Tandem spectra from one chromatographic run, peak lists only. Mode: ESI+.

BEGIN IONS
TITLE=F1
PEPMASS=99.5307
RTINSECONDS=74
83.0483 100
86.0940 81
END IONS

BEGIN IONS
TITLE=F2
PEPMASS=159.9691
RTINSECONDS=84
130.0564 100
131.9997 81
END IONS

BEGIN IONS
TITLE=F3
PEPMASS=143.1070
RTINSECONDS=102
83.0483 45
84.9395 33
84.9578 40
97.0975 37
99.0406 35
125.0996 56
138.9336 4
143.1080 100
END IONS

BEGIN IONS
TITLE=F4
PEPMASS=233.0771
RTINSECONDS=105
86.0951 10
101.0580 6
105.0334 5
114.0913 6
131.0034 6
146.1194 5
151.0725 7
155.0687 12
155.9766 6
171.1431 5
173.0815 42
175.0857 5
179.1133 5
181.0399 7
197.1182 6
199.0937 14
210.9512 6
215.1291 5
217.1076 100
218.1097 9
231.1708 7
233.0787 75
END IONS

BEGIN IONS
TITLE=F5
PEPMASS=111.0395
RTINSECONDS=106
74.9736 24
87.1189 11
87.8720 46
88.0229 58
91.0268 32
97.0289 51
99.0161 100
99.8931 45
108.0154 51
END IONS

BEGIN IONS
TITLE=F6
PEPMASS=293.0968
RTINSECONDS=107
107.0712 41
120.0761 29
132.0659 60
134.0196 32
160.0622 39
160.9489 23
162.0681 23
175.0322 35
180.0596 28
181.0533 25
182.0766 19
183.0974 34
190.0238 26
199.1466 18
203.1048 22
235.9745 20
249.1285 25
258.1896 34
259.1008 35
268.1023 30
277.1170 46
293.0950 100
END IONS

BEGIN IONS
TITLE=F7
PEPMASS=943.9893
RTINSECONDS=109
236.0966 24
271.1511 22
285.1681 23
309.0781 20
323.1445 12
337.1113 21
419.9700 23
501.1552 35
517.1733 23
565.9731 19
629.0999 17
668.2949 21
691.0618 23
713.0258 31
726.1709 10
783.8821 18
872.4267 42
876.7772 16
900.1291 16
900.2245 18
923.1414 17
943.9847 100
END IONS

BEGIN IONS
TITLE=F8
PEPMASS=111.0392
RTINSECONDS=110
87.0031 100
88.0230 32
96.0094 28
99.0139 100
100.0382 38
END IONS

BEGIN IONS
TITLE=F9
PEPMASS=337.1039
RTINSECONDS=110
87.0465 28
105.0729 31
151.0969 32
157.1157 19
171.1145 28
189.0112 36
193.0888 24
203.0765 29
218.0925 22
219.0506 20
225.1089 36
253.9713 26
282.0579 28
318.3098 32
321.1000 23
325.0771 26
337.1078 100
END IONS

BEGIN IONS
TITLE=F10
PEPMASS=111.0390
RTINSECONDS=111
87.0021 100
87.9969 85
99.0089 29
111.0426 67
END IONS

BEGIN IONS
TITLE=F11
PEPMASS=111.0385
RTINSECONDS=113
79.0150 65
87.0039 63
87.8683 71
88.0206 100
92.0425 69
92.1093 31
97.0324 71
101.1029 20
END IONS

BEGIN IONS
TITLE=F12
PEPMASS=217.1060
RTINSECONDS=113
89.0594 47
111.0404 29
112.0482 44
113.9629 34
121.0694 45
125.1017 40
128.9524 41
151.9437 35
155.0792 27
155.1064 35
163.0770 27
166.0889 32
167.0690 35
173.0836 10
183.0935 37
192.0820 46
194.2149 22
198.1380 41
198.8606 11
199.1259 45
211.0314 25
217.1056 100
END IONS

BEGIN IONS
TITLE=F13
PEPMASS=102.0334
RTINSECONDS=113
84.9560 12
88.0229 60
90.5268 14
91.4979 38
99.5299 100
END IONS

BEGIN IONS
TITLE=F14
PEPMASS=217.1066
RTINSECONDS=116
87.8777 66
107.0877 46
133.1030 61
155.0694 40
155.1015 34
171.0159 52
171.0912 42
173.0784 75
176.9602 71
181.8998 44
183.1010 100
199.0991 33
199.1299 25
END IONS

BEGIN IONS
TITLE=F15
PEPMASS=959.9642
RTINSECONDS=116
183.0921 29
269.1158 26
293.0950 31
344.7834 26
368.1217 26
371.1640 37
404.1484 35
455.1517 25
470.0564 34
625.1528 23
711.0639 21
724.0519 21
727.6725 21
788.5039 32
798.8929 34
839.7517 35
867.2740 22
868.1290 23
885.0090 31
885.2101 29
921.4581 19
959.9599 100
END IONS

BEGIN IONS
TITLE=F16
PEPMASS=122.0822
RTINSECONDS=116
84.9597 86
88.0212 100
89.0594 71
104.0809 69
END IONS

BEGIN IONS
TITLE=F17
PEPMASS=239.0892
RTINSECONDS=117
85.1027 62
105.0322 42
124.9188 18
125.1277 46
133.0869 12
143.0313 35
164.0844 58
195.1164 28
239.0929 100
END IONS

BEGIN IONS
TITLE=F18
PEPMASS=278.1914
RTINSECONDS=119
86.0951 96
91.0516 79
166.0838 56
178.0965 54
191.0817 52
192.0848 61
203.0540 65
207.1365 70
218.1133 63
220.9291 80
225.7956 32
233.1330 100
239.0968 38
241.1021 67
260.2639 68
278.1904 94
END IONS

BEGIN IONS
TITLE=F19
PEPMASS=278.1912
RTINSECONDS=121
98.9714 8
135.0804 37
149.0271 35
156.0735 28
167.0690 33
173.1280 30
185.0799 39
186.0711 27
191.0911 27
201.0505 33
212.9911 10
221.0738 38
225.1031 18
225.9808 18
232.0578 47
234.1338 29
241.1298 31
250.0677 23
251.1786 24
261.3233 13
263.1163 36
278.1904 100
END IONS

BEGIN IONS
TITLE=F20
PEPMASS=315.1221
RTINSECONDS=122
85.0990 50
120.0806 45
141.9420 40
149.0594 100
169.1362 52
173.1280 61
176.0911 51
183.0598 41
209.0813 62
213.0288 42
217.0722 41
223.2101 55
226.1213 48
234.9802 46
251.0872 47
267.0521 47
281.0840 54
282.2484 60
287.9513 52
298.1638 45
305.7740 44
313.1880 46
END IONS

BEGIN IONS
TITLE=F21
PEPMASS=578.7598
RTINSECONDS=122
199.0345 61
215.1172 68
217.0781 70
227.1208 89
239.0783 52
245.0600 48
273.0105 65
273.1168 92
289.0656 71
295.1131 61
302.0243 73
341.1385 49
347.0201 56
376.2212 65
379.8738 49
393.0395 46
398.2471 53
426.2101 65
477.1730 47
500.8307 100
555.0733 52
557.5021 73
END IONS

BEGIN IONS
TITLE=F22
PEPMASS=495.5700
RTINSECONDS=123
110.0747 94
116.0714 87
140.0277 67
170.0578 65
184.0725 80
185.0813 96
193.0448 63
197.0761 61
200.9970 71
204.1006 100
209.0924 70
222.8925 86
261.1145 72
297.1335 81
300.9163 73
331.0509 59
438.3741 72
444.2249 66
460.2040 77
487.2439 65
489.5020 79
495.5772 65
END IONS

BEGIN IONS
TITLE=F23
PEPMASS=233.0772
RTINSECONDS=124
95.0826 58
97.1034 48
125.0965 62
132.0637 37
137.0956 51
151.9437 55
175.0533 54
177.0024 52
182.1866 19
189.0413 12
189.0605 26
197.1168 57
211.0718 75
211.1758 24
217.1107 89
217.1330 43
217.1409 33
217.1496 59
218.1124 52
223.0913 81
225.0643 54
233.0784 100
END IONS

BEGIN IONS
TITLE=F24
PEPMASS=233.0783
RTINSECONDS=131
77.0395 22
107.0835 27
140.1453 27
173.0835 24
178.9995 27
179.1033 13
184.1345 30
190.9594 20
196.0532 6
196.7971 36
210.0650 32
217.1056 100
217.1454 36
218.9742 12
233.0813 79
END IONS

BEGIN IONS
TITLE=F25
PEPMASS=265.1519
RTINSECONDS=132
110.0663 56
119.0870 66
120.0783 58
146.0858 48
161.1305 61
166.0827 71
167.0947 65
167.9077 39
173.0077 45
175.1269 75
181.8594 35
187.1083 39
189.1069 100
204.2170 13
218.2746 7
223.1001 72
228.1826 56
229.1234 46
246.1753 49
260.2990 49
END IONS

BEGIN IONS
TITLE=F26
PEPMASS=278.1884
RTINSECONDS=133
86.0977 100
99.0801 38
115.1053 52
153.0558 31
156.0784 30
159.0052 27
163.0287 34
181.0480 38
197.1626 52
199.1270 53
201.1152 41
207.1307 37
213.1129 45
230.9083 30
231.9305 34
243.0815 30
243.1218 35
254.0221 38
261.0533 40
261.2010 33
263.0904 41
278.1877 76
END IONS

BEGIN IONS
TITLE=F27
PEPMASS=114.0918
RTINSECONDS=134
97.0633 11
114.0911 100
END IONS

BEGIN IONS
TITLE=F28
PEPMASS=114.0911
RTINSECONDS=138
82.5345 16
114.0903 100
END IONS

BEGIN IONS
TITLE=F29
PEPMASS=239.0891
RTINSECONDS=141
121.0978 19
124.1201 15
145.0975 11
160.1277 11
163.0261 20
163.0728 18
193.1192 13
195.0995 14
215.0587 16
223.1090 15
239.0914 100
END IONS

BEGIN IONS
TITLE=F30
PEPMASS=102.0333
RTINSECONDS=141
79.0185 100
88.0221 63
97.0289 54
97.6428 25
99.5338 44
END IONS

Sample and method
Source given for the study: Homo sapiens
Mass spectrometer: maXis
Preparation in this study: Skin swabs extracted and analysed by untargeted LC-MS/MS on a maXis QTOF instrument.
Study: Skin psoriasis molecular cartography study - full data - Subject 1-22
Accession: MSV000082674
